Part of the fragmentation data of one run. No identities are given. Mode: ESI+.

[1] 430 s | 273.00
- abundant (33-100%): 173.1318,255.1466
- less abundant (8-33%): 95.0868,117.0691,179.1045,209.1481,237.1483

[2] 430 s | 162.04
- abundant (33-100%): 73.0287,116.0695
- less abundant (8-33%): 70.0645,70.0695,119.0454,134.0739

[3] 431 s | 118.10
- abundant (33-100%): 58.0650,72.9371
- less abundant (8-33%): 55.9347,59.0735,71.9288,89.9397

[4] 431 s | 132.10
- abundant (33-100%): 72.9371,73.9402,90.9015
- less abundant (8-33%): 55.9336,62.9276,71.9298,77.0375,86.0919,90.9307,113.9547,115.0559,117.0551,117.0641
- low abundance (0-8%): 72.9276,89.9371

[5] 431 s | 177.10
- abundant (33-100%): 55.9343,91.0526,94.9020,149.0248
- less abundant (8-33%): 65.0423,71.9317,96.9604,96.9646,115.0534,117.0705,117.9407,121.0320,131.0916,158.9541
- low abundance (0-8%): 116.0611,147.0400,149.0943

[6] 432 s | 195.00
- abundant (33-100%): 91.0544,107.0793,111.0487,131.0850,149.0944,163.0629
- less abundant (8-33%): 79.0560,89.0554,98.9755,103.0526,137.0535,152.0658

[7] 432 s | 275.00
- abundant (33-100%): 134.0908,190.0295,231.0542
- less abundant (8-33%): 233.8591,239.1863
- low abundance (0-8%): 128.0627,172.8618

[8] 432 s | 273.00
- abundant (33-100%): 131.0793,133.1003,191.1393

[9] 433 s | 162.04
- abundant (33-100%): 73.0283,116.0719
- less abundant (8-33%): 70.0638
- low abundance (0-8%): 65.9658,77.0396

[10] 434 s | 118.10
- abundant (33-100%): 58.0641,72.9358
- less abundant (8-33%): 55.9336,59.0726,71.9301,89.9415

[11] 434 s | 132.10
- abundant (33-100%): 90.9026,105.0682,115.0549,117.0557,130.0658
- less abundant (8-33%): 51.0215,62.9267,72.9347,77.0406,78.0455,79.0472,89.0364,90.0453,104.0591
- low abundance (0-8%): 55.9345,71.9274,73.9361,79.0556,86.0931,89.9426,93.0546,116.0489

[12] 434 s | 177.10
- abundant (33-100%): 94.8971,135.9296,149.0237
- less abundant (8-33%): 55.9320,55.9373,65.0392,78.0458,91.0559,96.9561,117.9314,121.0365,131.0647,135.9189,149.0141,158.9710
- low abundance (0-8%): 91.0491,117.0745

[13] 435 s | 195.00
- abundant (33-100%): 91.0538,136.0440,149.0736,163.0736,177.0916
- less abundant (8-33%): 95.0500

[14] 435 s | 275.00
- abundant (33-100%): 134.0924,190.0241,201.0444,231.0479
- less abundant (8-33%): 131.0712,148.9831,176.9989,216.1300

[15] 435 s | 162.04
- abundant (33-100%): 73.0280,116.0677
- less abundant (8-33%): 70.0632,120.9527,134.0721,144.0669
- low abundance (0-8%): 81.9588

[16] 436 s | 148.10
- abundant (33-100%): 148.0679,148.0819,148.1096

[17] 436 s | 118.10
- abundant (33-100%): 58.0645,72.9367
- less abundant (8-33%): 55.9343,59.0723,71.9293
- low abundance (0-8%): 76.9291,89.9342

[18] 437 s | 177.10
- abundant (33-100%): 131.0674
- less abundant (8-33%): 130.0678
- low abundance (0-8%): 78.0406,103.0548,104.0573,129.0510,130.0592,149.0228

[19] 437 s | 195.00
- abundant (33-100%): 163.0698
- less abundant (8-33%): 56.9616,79.0520,107.0534,119.0816,133.1071,177.0927
- low abundance (0-8%): 117.0577

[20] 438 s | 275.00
- abundant (33-100%): 130.0676,148.9915,190.0153
- less abundant (8-33%): 91.0613,125.0613,131.0719,134.0893,176.9911,177.0065

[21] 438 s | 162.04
- abundant (33-100%): 73.0279,116.0700
- less abundant (8-33%): 77.0154,99.9664
- low abundance (0-8%): 70.0648

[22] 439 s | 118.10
- abundant (33-100%): 58.0645
- less abundant (8-33%): 59.0716,71.9269,72.9377,89.9395
- low abundance (0-8%): 55.9334,91.0529

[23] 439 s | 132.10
- abundant (33-100%): 72.9326,90.9402,105.0675,117.0569
- less abundant (8-33%): 51.0217,62.9283,71.9295,73.9351,77.0396,89.0349,89.9362,90.8998,113.9523,113.9587,115.0530,130.0646
- low abundance (0-8%): 65.0354,90.9124,103.0632,106.0640

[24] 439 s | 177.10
- abundant (33-100%): 131.0670
- less abundant (8-33%): 78.0413,104.0556,130.0654,149.0215
- low abundance (0-8%): 77.0377,129.0468,133.0110

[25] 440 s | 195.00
- abundant (33-100%): 79.0560,91.0531,108.0470,120.0570,121.0622,135.0783,149.0760,149.1002,163.0690,177.0889,177.1105

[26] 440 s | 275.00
- abundant (33-100%): 97.0630,125.0611,153.0532,171.0644,257.1423
- less abundant (8-33%): 111.0445,111.0568,201.1053
- low abundance (0-8%): 55.0177

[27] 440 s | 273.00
- abundant (33-100%): 209.0505,227.0585,255.1444,256.0267
- less abundant (8-33%): 80.0529,123.0789,161.1084,191.0366,211.0591
- low abundance (0-8%): 79.0547

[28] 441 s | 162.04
- abundant (33-100%): 73.0284,116.0692
- low abundance (0-8%): 65.0378,107.0755

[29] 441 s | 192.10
- abundant (33-100%): 192.0987

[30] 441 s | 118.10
- abundant (33-100%): 58.0654,59.0727
- less abundant (8-33%): 55.9346,72.9374,89.9370
- low abundance (0-8%): 71.9289

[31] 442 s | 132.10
- abundant (33-100%): 55.9352,56.9394,62.9321,72.9373,89.9422,90.9065,90.9463
- less abundant (8-33%): 71.9275,73.9377

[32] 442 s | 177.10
- abundant (33-100%): 91.0556,131.0670,149.0258
- less abundant (8-33%): 55.9383,65.0390,93.0356,117.9308,159.0815
- low abundance (0-8%): 119.0471

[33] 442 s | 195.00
- abundant (33-100%): 79.0499,81.9619,108.0512,121.0988,136.0440,136.0548,149.0944,149.1314,163.0753,177.0868
- less abundant (8-33%): 78.0403,149.0806

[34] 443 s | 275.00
- abundant (33-100%): 153.0631,239.0270
- less abundant (8-33%): 85.0259,125.0591,145.0655,239.0417,257.0428,257.1362
- low abundance (0-8%): 158.0550

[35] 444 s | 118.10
- abundant (33-100%): 58.0641,72.9353
- less abundant (8-33%): 55.9343,59.0723,71.9292,76.9290,89.9382

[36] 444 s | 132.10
- abundant (33-100%): 62.9276,71.9289,72.9357,73.9372,89.9387,90.9009
- less abundant (8-33%): 56.9360,72.9267,90.9103,104.0622,113.9580
- low abundance (0-8%): 55.9339,58.0684

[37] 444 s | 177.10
- abundant (33-100%): 72.9358,149.0220
- less abundant (8-33%): 55.9335,71.9267,73.0624,117.9335,121.0239,135.9228,158.9601
- low abundance (0-8%): 57.9319,94.9027,96.9585,131.0831

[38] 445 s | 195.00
- abundant (33-100%): 93.0656,163.0768,177.0905
- less abundant (8-33%): 79.0533,108.0538,120.0546,131.0904
- low abundance (0-8%): 65.0353,105.0675,151.1174,153.9801

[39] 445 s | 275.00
- abundant (33-100%): 239.0261,257.0381
- less abundant (8-33%): 172.0320,187.1119,195.0535,211.0415,216.1276,233.9883,239.0485,243.8155
- low abundance (0-8%): 61.0867,71.0507,167.0631,173.1010,211.0303

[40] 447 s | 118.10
- abundant (33-100%): 58.0651,59.0720,71.9282,72.9361,89.9379
- less abundant (8-33%): 55.9335,76.9335
- low abundance (0-8%): 56.9429

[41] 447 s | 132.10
- abundant (33-100%): 62.9292,72.9293,73.9369,90.9026
- less abundant (8-33%): 55.9334,69.0702,71.9273,72.9369,90.9380,103.9559,113.9518

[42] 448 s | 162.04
- abundant (33-100%): 73.0283
- less abundant (8-33%): 70.0703,116.0697,144.0705,144.0838
- low abundance (0-8%): 146.0943

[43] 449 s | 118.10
- abundant (33-100%): 58.0647,72.9365
- less abundant (8-33%): 55.9333,59.0715,71.9289,89.9405
- low abundance (0-8%): 59.9302,76.9322

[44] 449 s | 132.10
- abundant (33-100%): 72.9339,90.9019
- less abundant (8-33%): 62.9285,71.9304,73.9365,86.0999,89.9394,113.9590
- low abundance (0-8%): 71.9240

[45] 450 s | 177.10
- abundant (33-100%): 72.9358,93.0312,94.9002,96.9609,117.0640,135.9260,149.0183
- less abundant (8-33%): 55.9341,65.0383,91.0568,131.0803

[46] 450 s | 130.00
- abundant (33-100%): 56.0571

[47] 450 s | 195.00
- abundant (33-100%): 81.0719,149.0717,149.1065,163.0775,177.0934
- less abundant (8-33%): 95.0522,165.0663,167.0764,167.0983

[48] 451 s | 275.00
- abundant (33-100%): 171.0246,188.0095,239.0372
- less abundant (8-33%): 85.0324,170.9936,189.0338,213.0524,257.0391

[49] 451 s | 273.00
- abundant (33-100%): 123.0822,140.9922,164.8714,168.9922,169.0922
- less abundant (8-33%): 169.0830,203.0220,255.1528

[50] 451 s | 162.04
- abundant (33-100%): 73.0272,116.0713
- less abundant (8-33%): 134.0998
- low abundance (0-8%): 55.9338,57.9301,70.0700

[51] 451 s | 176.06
- abundant (33-100%): 130.0710

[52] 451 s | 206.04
- abundant (33-100%): 164.9028

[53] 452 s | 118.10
- abundant (33-100%): 58.0647,72.9371
- less abundant (8-33%): 55.9345,59.0728,71.9285,89.9390

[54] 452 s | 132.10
- abundant (33-100%): 62.9293,71.9289,72.9358,73.9361,90.9018,90.9407,113.9582
- low abundance (0-8%): 57.0328,103.9503

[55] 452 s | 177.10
- abundant (33-100%): 72.9370,77.0351,94.8985,117.9358,135.9243,149.0256
- less abundant (8-33%): 56.9412,59.0464,65.0363,71.9290,73.9422,90.9103,93.0282,96.9647,130.9822
- low abundance (0-8%): 91.0496

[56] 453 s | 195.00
- abundant (33-100%): 136.0439,176.9932,177.0824
- less abundant (8-33%): 91.0506,131.0799,149.0993,163.0780

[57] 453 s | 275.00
- abundant (33-100%): 189.0247

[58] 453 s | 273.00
- abundant (33-100%): 123.0825,151.0726
- less abundant (8-33%): 90.9715,144.8631,151.1054,168.8579,176.0106,180.1100,187.1073,214.0009,255.1007,255.1593

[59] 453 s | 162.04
- abundant (33-100%): 70.0646,73.0280
- less abundant (8-33%): 88.0730,116.0719

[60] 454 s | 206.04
- abundant (33-100%): 73.0257,130.0639

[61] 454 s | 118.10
- abundant (33-100%): 58.0649,59.0729,71.9291,72.9367
- less abundant (8-33%): 55.9341,89.9373
- low abundance (0-8%): 72.9673

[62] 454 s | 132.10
- abundant (33-100%): 72.9345,90.9028
- less abundant (8-33%): 55.9339,62.9294,62.9830,71.9278,73.9358,89.9407,90.9401,113.9588

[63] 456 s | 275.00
- abundant (33-100%): 141.0699,257.1199
- less abundant (8-33%): 113.9464

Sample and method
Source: Mus musculus
Acquired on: ABI Sciex 5600 TripleTOF
Run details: material: serum; treatment: none (chow diet); genotype: Ahr knockout (Ahr-/-); chromatography: Reversed phase; ACQUITY UPLC BEH C18 (100 x 2.1mm,1.7um)
Study: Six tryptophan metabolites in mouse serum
